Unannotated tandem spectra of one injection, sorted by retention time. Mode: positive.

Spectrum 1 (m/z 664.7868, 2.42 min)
strong (>30%): 359.1017 147.0920
medium (5-30%): 636.2673 635.7712 456.7243 148.0957
weak (<5%): 457.2298 360.1040

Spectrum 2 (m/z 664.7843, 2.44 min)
strong (>30%): 359.1003 147.0923
medium (5-30%): 636.2733 635.7706 622.0296 456.7209 148.0955
weak (<5%): 636.7747 457.2246 360.1009

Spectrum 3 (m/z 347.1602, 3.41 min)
strong (>30%): 347.1610 204.0652
medium (5-30%): 317.0334 205.0685 148.0736 120.0817
weak (<5%): 332.0555 274.1111 233.0680 229.0998 223.1173 222.0477 220.0301 180.1049 179.0673 162.0929 136.0793 126.0913 110.0724 86.0956

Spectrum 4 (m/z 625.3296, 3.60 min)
strong (>30%): 622.0341
medium (5-30%): 623.0370 540.0115
weak (<5%): 558.0214 477.9933 393.9754

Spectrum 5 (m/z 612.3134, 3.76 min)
strong (>30%): 486.2650 470.2703 345.1852
medium (5-30%): 487.2682 472.2774 471.2733 346.1889 344.1773 307.1688 290.1447 289.1583 166.0886
weak (<5%): 488.2729 343.1689 308.1714 272.1321 180.1046 150.0566 142.0873

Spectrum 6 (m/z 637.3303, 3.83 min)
strong (>30%): 637.3296 344.1774 343.1699
medium (5-30%): 512.2457 470.2662 469.2625 345.1808
weak (<5%): 513.2483

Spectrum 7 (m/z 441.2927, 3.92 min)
strong (>30%): 250.1629
medium (5-30%): 366.2576 285.2006 269.1764 268.1744 251.1647 129.1036 120.0832 117.0709
weak (<5%): 384.2701 343.1691 286.2011

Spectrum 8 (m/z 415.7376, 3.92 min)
strong (>30%): 344.1779 343.1700
medium (5-30%): 413.1997 375.1053 357.0930 347.1100 345.1804 333.0958 332.1758 331.1683 315.0818 301.1571 294.1402 285.1660 238.1340 211.1269 184.0082 164.0734 136.0638 126.0937 83.0873
weak (<5%): 231.1144

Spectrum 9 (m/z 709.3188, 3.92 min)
strong (>30%): 389.1412 371.1308 321.1854
medium (5-30%): 390.1447 372.1336 322.1887 304.1783 303.1746 293.1901 275.1797 196.0997 178.0889 168.1045 150.0942 126.0933
weak (<5%): 169.1072

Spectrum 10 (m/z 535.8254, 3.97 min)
strong (>30%): 177.1150 144.0795 133.0881 89.0614
medium (5-30%): 523.2786 517.2852 516.2817 221.1422 188.1057 178.1177 166.0916 155.1003 134.0920 129.1036 124.0829 102.0693
weak (<5%): 391.2001 265.1671 199.1277 146.0955 131.0716 122.0651

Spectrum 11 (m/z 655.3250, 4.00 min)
strong (>30%): 655.3240 652.3829 527.2936 344.1778 343.1701
medium (5-30%): 653.3807 638.3188 637.3147 530.2379 528.2960 512.2301 470.2661 469.2635 464.2240 403.2134 402.2084 345.1829
weak (<5%): 468.2541 346.1801 325.1573 136.0779 129.1033

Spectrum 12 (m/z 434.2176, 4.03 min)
strong (>30%): 198.0251
medium (5-30%): 434.2154 283.1149 202.1619 199.0284 162.0682 150.0582 134.0626 120.0825 108.0466
weak (<5%): 284.1191 200.1463 200.0200 146.0992 129.0720

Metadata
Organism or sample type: Homo sapiens
MS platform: maXis
Preparation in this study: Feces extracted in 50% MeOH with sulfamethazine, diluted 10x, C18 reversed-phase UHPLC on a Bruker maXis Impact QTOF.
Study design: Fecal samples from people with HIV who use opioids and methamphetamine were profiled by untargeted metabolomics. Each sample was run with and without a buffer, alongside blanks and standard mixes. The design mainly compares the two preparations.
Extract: 50% methanol
Clinical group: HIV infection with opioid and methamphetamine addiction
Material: feces
Treatment: with buffer
Method: C18 RP-UHPLC, Bruker maXis Impact
Data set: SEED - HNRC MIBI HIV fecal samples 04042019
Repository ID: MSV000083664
